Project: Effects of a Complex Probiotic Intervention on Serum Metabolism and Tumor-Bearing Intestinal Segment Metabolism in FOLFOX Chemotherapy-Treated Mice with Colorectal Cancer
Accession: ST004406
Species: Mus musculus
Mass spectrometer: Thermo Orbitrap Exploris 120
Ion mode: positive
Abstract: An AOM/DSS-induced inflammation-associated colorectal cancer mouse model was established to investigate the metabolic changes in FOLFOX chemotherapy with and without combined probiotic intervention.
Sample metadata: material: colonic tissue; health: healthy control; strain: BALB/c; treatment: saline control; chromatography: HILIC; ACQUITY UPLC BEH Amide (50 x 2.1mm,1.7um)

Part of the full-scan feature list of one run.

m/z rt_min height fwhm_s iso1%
955.818 4.63 5.6e5 3 -
304.098 4.63 4.2e5 8 -
585.072 4.63 3.6e5 5 -
587.038 4.63 2.5e5 6 -
204.147 4.63 2.4e5 21 -
304.032 4.64 8.7e5 9 -
427.108 4.64 6.2e5 5 -
887.457 4.64 6.1e5 3 162
198.088 4.64 3.3e5 8 -
507.072 4.64 2.8e5 4 -
421.983 4.64 2.5e5 10 -
521.968 4.64 2.3e5 11 -
342.017 4.65 1.7e6 8 -
184.140 4.65 9.6e5 7 -
366.053 4.65 7.0e5 7 -
340.028 4.66 1.1e6 15 14
582.805 4.66 5.3e5 3 78
499.973 4.66 3.8e5 9 -
696.155 4.66 3.6e5 3 -
696.356 4.66 2.8e5 3 -
345.078 4.67 1.4e6 5 11
184.096 4.67 7.7e5 9 -
326.014 4.67 6.9e5 11 -
486.254 4.67 6.0e5 3 -
184.046 4.67 6.0e5 7 -
184.103 4.67 5.2e5 6 -
341.988 4.67 3.9e5 9 -
546.051 4.67 2.7e5 4 -
515.932 4.67 2.5e5 7 90
443.965 4.68 3.6e5 10 -
184.134 4.68 3.0e5 3 -
375.224 4.69 7.3e5 2 -
363.999 4.69 3.8e5 10 -
437.261 4.71 2.5e6 3 45
605.265 4.71 3.4e5 3 79
478.769 4.72 1.6e6 5 57
442.747 4.72 3.8e5 4 53
309.166 4.72 2.8e5 16 -
414.884 4.72 2.6e5 23 -
316.690 4.74 2.6e5 3 -
